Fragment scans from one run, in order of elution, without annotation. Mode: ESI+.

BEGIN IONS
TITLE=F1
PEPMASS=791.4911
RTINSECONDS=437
791.4921 999
198.9749 48
735.4303 47
736.4426 20
603.5285 15
175.1332 10
661.3616 9
166.1300 7
737.4334 7
216.9891 7
279.1670 7
117.0928 7
789.4324 7
438.2870 6
END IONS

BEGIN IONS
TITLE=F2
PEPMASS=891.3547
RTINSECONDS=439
891.3539 999
415.1414 46
416.1460 16
499.1973 9
871.3708 7
119.0840 6
END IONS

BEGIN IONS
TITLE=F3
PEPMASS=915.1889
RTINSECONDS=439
915.1900 999
417.0356 45
415.0335 41
491.0569 32
355.0698 27
490.0653 23
432.0731 22
341.0605 21
416.0353 21
223.0620 21
418.0331 20
869.3682 19
489.0529 18
357.0464 18
418.9920 16
119.0867 16
344.9768 16
431.0667 15
420.9956 15
361.0309 14
435.0577 14
359.0305 14
END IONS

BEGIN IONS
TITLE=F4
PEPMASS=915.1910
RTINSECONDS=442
915.1910 999
491.0502 31
419.9936 24
490.0575 24
357.0679 24
359.0332 21
418.9968 21
205.0717 19
417.0371 19
131.0512 17
415.0368 17
416.0309 16
507.0905 16
475.0052 14
431.0672 13
433.0614 13
506.0924 12
403.9832 11
432.0809 11
492.0546 11
362.0273 11
374.1043 11
END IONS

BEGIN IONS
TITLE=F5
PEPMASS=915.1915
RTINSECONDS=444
915.1891 999
489.0565 50
729.4746 35
491.0554 35
195.0023 34
420.9878 33
692.4286 32
737.4955 31
END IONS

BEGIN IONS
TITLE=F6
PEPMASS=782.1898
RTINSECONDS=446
782.1892 999
357.0709 596
195.0022 498
358.0695 385
355.0687 354
356.0708 278
223.0639 276
299.0614 258
361.0316 250
301.0609 200
431.0893 182
360.0298 180
591.5357 160
302.0580 155
372.1013 154
167.0591 147
430.0938 133
300.0642 129
359.0291 126
359.0677 112
285.0098 111
225.0482 109
END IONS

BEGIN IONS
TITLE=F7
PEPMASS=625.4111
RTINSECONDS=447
622.0290 999
335.2202 398
623.0328 295
540.0051 136
385.2031 128
336.2233 83
477.9880 60
625.4096 58
558.0164 42
END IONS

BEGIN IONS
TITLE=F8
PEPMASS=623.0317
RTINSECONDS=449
623.0316 999
540.0070 788
477.9899 341
558.0155 288
335.2200 276
393.9721 161
475.9929 141
455.9882 126
415.9734 115
413.9780 106
331.9535 99
541.0103 89
385.2028 89
353.9546 57
351.9592 54
289.9448 48
457.9828 43
478.9891 43
395.9648 41
373.9641 38
336.2237 38
END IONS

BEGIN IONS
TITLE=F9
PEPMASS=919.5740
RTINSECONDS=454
919.5742 999
917.1955 22
863.5034 21
864.5175 17
916.1982 15
553.3881 13
554.3731 12
387.2057 11
793.5057 9
380.2425 9
313.1802 9
END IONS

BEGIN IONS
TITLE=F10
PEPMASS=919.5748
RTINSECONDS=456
919.5751 999
917.1863 25
750.4604 18
864.5172 18
863.5157 17
916.1951 17
553.3915 13
569.3858 12
359.0310 10
186.1247 10
END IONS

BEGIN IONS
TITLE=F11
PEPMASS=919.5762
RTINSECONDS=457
919.5748 999
916.1926 40
917.1849 30
553.3931 27
750.4664 23
END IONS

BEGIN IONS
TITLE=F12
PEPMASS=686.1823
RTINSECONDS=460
299.0624 999
355.0711 699
223.0641 607
356.0706 384
359.0283 376
225.0431 336
164.0098 311
300.0624 280
429.0897 273
285.0079 264
543.4399 263
297.0835 250
521.4588 235
684.4551 211
357.0663 199
120.9680 181
142.9479 181
683.4557 172
224.0649 170
281.0521 150
371.1044 129
641.4192 119
END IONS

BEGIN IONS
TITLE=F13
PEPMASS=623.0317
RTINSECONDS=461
623.0317 999
540.0057 719
477.9871 266
558.0176 265
475.9925 152
455.9872 144
393.9722 141
415.9736 95
541.0084 80
413.9758 76
331.9546 70
289.9413 58
351.9597 57
457.9858 56
333.9500 50
478.9902 49
353.9559 41
269.9370 36
290.9278 35
329.9586 33
352.9437 33
END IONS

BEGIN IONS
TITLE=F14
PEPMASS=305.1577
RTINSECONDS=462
305.1561 999
303.1419 105
END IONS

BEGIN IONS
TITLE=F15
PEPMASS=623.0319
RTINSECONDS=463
623.0308 999
540.0059 902
558.0156 364
477.9894 301
393.9712 259
475.9927 233
455.9882 162
415.9724 144
413.9793 123
541.0073 123
331.9551 86
351.9594 79
289.9441 69
457.9830 62
125.9915 55
333.9500 51
373.9694 50
620.4456 48
290.9300 48
309.9515 48
478.9893 47
411.9861 46
END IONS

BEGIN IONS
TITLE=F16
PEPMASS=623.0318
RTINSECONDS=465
623.0321 999
540.0068 805
558.0162 280
477.9881 266
475.9923 199
413.9749 147
455.9875 129
415.9726 117
393.9701 97
331.9547 79
541.0098 63
457.9842 53
351.9607 53
269.9388 53
353.9543 52
478.9826 46
287.9457 35
289.9436 35
END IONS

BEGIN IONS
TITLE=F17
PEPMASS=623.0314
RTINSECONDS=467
623.0327 999
540.0066 860
477.9886 312
558.0168 216
475.9921 180
455.9883 129
393.9713 126
541.0080 114
415.9711 102
331.9507 82
413.9773 69
289.9445 46
457.9849 45
353.9554 44
351.9614 42
478.9894 40
352.9485 39
291.9385 35
END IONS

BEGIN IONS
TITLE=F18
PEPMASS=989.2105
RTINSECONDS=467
989.2109 999
706.4387 48
490.0537 41
END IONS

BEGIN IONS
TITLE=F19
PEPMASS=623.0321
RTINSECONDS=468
623.0320 999
540.0046 842
477.9895 336
558.0179 269
455.9856 229
475.9933 196
393.9713 134
541.0096 112
413.9738 82
331.9550 79
415.9751 73
351.9614 64
457.9820 55
289.9436 54
559.0222 46
353.9564 44
291.9388 42
478.9787 40
290.9283 40
373.9619 36
END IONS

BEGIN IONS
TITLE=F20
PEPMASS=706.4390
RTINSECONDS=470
706.4397 999
355.2860 245
478.2318 103
167.9805 93
413.2091 77
185.9935 75
569.4598 51
387.1912 50
356.2929 48
704.4597 46
299.1998 43
239.2351 39
703.4608 36
313.2723 31
414.2143 27
409.1685 27
663.3868 27
399.1897 26
452.2105 25
565.4810 24
435.1831 24
565.5272 24
END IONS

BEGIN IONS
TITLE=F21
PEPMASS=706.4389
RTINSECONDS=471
706.4394 999
355.2850 358
478.2321 111
413.2101 91
167.9820 73
565.4847 72
663.3979 67
185.9925 66
356.2905 65
313.2766 54
353.2706 53
703.4520 52
299.1989 52
569.4539 46
435.1890 45
273.1779 43
704.4674 37
387.1938 36
239.2385 35
409.1739 32
566.4832 29
452.2105 27
END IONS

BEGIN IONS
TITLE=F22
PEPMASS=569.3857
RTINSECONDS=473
569.3863 999
329.1772 322
263.1984 107
330.1820 59
311.2928 54
89.0639 38
401.2060 31
107.9670 30
END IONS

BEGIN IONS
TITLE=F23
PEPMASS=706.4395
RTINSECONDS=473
706.4403 999
355.2844 172
167.9798 123
478.2318 108
413.2073 79
185.9902 59
273.1811 57
565.4882 54
704.4626 53
356.2892 42
547.4775 41
124.9383 36
387.1975 35
239.2368 34
569.4507 33
435.1843 31
164.0061 30
703.4529 30
353.2704 28
663.3970 27
452.2165 26
313.2730 25
END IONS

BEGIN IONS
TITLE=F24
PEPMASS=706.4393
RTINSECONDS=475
706.4390 999
355.2841 167
478.2316 136
185.9919 127
167.9822 110
413.2051 80
273.1788 69
299.1963 68
164.0099 59
356.2924 47
565.4796 47
704.4674 41
663.3905 39
569.4603 35
667.4367 35
547.4615 32
703.4580 32
452.2136 28
135.1238 26
387.1929 25
239.2377 23
435.1857 23
END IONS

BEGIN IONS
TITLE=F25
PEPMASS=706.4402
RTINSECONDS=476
706.4388 999
355.2841 175
167.9805 124
413.2068 111
185.9904 98
478.2315 81
703.4556 68
387.1914 65
273.1833 61
164.0112 55
353.2692 48
299.1984 45
667.4318 45
547.4771 44
569.4614 44
565.4763 43
356.2936 40
663.3965 36
452.2154 35
176.9920 34
120.9670 30
409.1672 29
END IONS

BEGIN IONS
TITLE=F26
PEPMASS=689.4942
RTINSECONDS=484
547.4729 999
548.4755 409
237.2227 147
549.4861 116
280.2646 93
687.4469 87
686.4416 85
164.0099 83
545.4458 75
311.2552 64
142.9481 63
523.4601 63
109.1006 61
219.2137 58
135.1182 44
END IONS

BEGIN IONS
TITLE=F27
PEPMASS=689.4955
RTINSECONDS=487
547.4749 999
548.4776 388
686.4384 154
311.2588 123
549.4794 105
237.2206 100
164.0094 85
545.4485 82
523.4594 77
280.2603 66
109.1054 55
687.4454 48
97.1018 47
121.1005 46
643.4234 46
135.1189 42
142.9483 42
END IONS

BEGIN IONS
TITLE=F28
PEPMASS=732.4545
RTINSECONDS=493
732.4553 999
299.1959 151
413.2092 147
478.2278 127
185.9918 122
167.9809 106
409.2729 72
729.5756 56
157.1026 55
END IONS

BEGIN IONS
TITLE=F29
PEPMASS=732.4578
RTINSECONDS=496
732.4540 999
478.2370 207
167.9808 96
299.1949 91
413.2059 81
185.9917 53
END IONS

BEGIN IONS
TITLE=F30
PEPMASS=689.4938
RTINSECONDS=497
547.4705 999
548.4780 428
686.4492 159
687.4474 147
142.9508 146
549.4757 126
237.2190 116
164.0109 107
545.4463 80
120.9680 72
311.2563 68
523.4642 58
643.4227 50
280.2630 48
685.4391 47
END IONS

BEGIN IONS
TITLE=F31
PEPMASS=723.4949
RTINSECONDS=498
723.4957 999
685.4347 105
721.7303 75
686.4417 66
583.4808 41
END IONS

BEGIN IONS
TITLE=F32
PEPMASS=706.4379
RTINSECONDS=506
706.4386 999
164.0085 211
569.4564 197
120.9662 181
547.4801 169
167.9799 123
667.4421 114
185.9902 87
273.1821 82
663.3949 65
413.2102 65
385.1756 62
435.1878 51
450.1924 49
464.2148 44
548.4814 44
124.9375 41
570.4653 41
237.2180 40
355.2978 37
620.5067 37
END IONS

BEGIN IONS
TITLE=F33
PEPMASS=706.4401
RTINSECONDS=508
706.4380 999
164.0085 235
569.4548 155
547.4716 146
120.9674 142
667.4363 140
167.9798 138
185.9899 109
385.1735 64
413.2036 50
478.2232 45
452.2084 42
663.4055 38
387.1872 32
END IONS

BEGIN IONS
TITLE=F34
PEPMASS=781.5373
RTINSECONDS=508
781.5359 999
779.5182 221
175.1308 27
198.9762 20
END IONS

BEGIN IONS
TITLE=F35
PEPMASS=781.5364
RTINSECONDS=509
781.5356 999
779.5214 253
195.0028 47
END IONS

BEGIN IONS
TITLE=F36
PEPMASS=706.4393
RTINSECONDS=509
706.4396 999
569.4573 187
164.0100 179
667.4255 137
547.4715 134
167.9801 111
663.3933 91
120.9654 83
413.2033 83
478.2368 73
185.9910 72
273.1788 65
452.2157 58
450.2035 44
387.1872 37
435.1913 35
385.1738 34
704.4678 33
END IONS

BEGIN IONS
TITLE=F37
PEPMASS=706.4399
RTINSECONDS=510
706.4379 999
569.4573 240
164.0095 237
547.4720 222
167.9796 134
413.2085 130
185.9899 85
120.9656 84
667.4267 77
570.4582 71
704.4626 59
450.1973 55
664.4052 55
387.1909 49
124.9369 48
456.2446 48
663.3921 48
355.2822 45
548.4769 45
452.2160 44
299.1945 42
273.1813 38
END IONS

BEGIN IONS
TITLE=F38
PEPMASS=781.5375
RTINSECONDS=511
781.5364 999
779.5239 442
195.0035 81
END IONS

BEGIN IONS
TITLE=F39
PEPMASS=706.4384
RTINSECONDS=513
706.4389 999
164.0103 243
547.4714 193
569.4551 162
167.9813 137
667.4382 133
413.2052 103
185.9895 93
385.1758 78
120.9678 72
478.2249 55
435.1930 53
703.4650 51
548.4880 42
704.5014 39
450.1971 38
355.2779 37
663.3878 37
237.2287 36
704.4555 36
END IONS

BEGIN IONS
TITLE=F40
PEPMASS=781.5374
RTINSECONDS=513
781.5372 999
779.5266 231
195.0026 46
END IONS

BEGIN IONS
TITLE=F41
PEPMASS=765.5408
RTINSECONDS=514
765.5411 999
706.4349 141
707.4395 35
763.5119 30
380.2490 18
END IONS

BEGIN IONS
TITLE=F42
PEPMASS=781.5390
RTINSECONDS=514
781.5366 999
779.5235 309
779.2087 54
END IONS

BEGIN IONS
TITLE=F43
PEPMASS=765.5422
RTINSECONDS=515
765.5421 999
706.4362 80
707.4440 18
198.9716 10
763.4756 10
763.5266 9
421.1793 8
END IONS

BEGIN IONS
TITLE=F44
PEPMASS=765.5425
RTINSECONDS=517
765.5435 999
706.4390 61
707.4484 14
409.2347 12
195.0050 9
583.9111 8
167.9808 8
198.9723 8
439.7942 8
END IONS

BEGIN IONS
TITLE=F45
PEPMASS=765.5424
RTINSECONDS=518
765.5420 999
706.4450 87
707.4459 17
272.1127 14
175.1312 13
END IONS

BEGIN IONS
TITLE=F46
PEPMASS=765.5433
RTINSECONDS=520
765.5435 999
706.4385 114
195.0090 38
185.9932 34
707.4504 32
END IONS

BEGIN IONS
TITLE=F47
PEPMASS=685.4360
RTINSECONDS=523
685.4362 999
543.4396 40
164.0087 38
521.4575 29
120.9671 20
522.4600 14
641.4140 14
547.4701 12
544.4386 9
142.9491 6
END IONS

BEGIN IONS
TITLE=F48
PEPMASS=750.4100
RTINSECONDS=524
709.3812 999
711.3779 435
710.3813 375
712.3853 209
685.4349 63
551.3309 45
END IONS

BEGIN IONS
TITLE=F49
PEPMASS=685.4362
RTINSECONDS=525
685.4356 999
164.0092 9
543.4374 7
521.4545 6
120.9672 6
END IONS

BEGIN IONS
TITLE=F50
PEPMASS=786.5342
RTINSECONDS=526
124.0876 999
607.3904 532
551.3316 424
105.0708 275
608.3978 229
495.2669 216
663.4524 190
664.4585 148
122.0984 131
552.3303 125
496.2722 103
609.3932 87
125.0917 75
554.3829 74
195.0067 71
439.2010 49
553.3271 46
706.4398 46
123.0984 45
125.0746 42
END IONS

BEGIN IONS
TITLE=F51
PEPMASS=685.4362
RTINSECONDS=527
685.4359 999
164.0093 9
521.4569 8
543.4406 7
641.4171 5
120.9673 5
END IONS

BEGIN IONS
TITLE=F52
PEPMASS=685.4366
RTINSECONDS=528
685.4368 999
164.0081 29
543.4416 20
521.4561 20
120.9681 11
522.4641 9
544.4476 8
641.4137 8
642.4219 6
END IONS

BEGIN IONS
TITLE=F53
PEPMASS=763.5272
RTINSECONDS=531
763.5273 999
101.0717 29
706.4412 18
END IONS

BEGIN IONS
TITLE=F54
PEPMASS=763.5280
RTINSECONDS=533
763.5270 999
706.4313 18
272.1009 10
417.0381 7
101.0724 7
END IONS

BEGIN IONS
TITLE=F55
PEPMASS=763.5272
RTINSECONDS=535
763.5294 999
101.0738 17
706.4368 14
226.9541 10
END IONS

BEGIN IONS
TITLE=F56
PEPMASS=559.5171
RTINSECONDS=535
559.5170 999
559.4283 34
END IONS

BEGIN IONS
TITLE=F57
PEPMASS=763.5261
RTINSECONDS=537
763.5287 999
706.4380 61
101.0738 51
198.9791 49
END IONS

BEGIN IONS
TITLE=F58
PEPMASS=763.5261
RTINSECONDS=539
763.5263 999
706.4377 58
707.4433 27
198.9742 20
209.9471 18
761.4948 16
END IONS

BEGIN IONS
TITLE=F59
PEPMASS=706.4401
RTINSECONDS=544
706.4396 999
164.0095 252
547.4725 182
569.4556 166
120.9660 107
667.4233 103
185.9924 99
167.9819 81
413.2111 71
570.4541 69
450.1992 68
663.3975 57
273.1840 56
478.2248 53
299.1971 50
664.3956 40
237.2224 39
301.2082 38
385.1777 38
452.2158 38
480.2497 34
703.4423 33
END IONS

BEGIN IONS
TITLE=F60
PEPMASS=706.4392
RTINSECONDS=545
706.4414 999
164.0096 195
569.4546 160
547.4736 154
167.9802 116
120.9676 78
413.2063 66
185.9899 64
667.4318 58
355.2897 50
450.2024 47
663.3959 44
478.2342 39
124.9409 35
219.2071 34
387.1926 32
431.2142 30
385.1716 29
301.2075 28
480.2495 27
273.1792 26
565.4888 24
END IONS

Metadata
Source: Escherichia coli
Acquired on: impact HD
Study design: An Akkermansia muciniphila biosynthetic gene cluster cloned in a vector (pCap05) was expressed in E. coli BL21. Extracts of BL21 cultures carrying the vector are compared with other cultures, the native Akkermansia, and media blanks to find the cluster's products.
Genotype: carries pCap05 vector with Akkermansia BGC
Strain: BL21
Extract: methanol-water (4:1)
Dataset: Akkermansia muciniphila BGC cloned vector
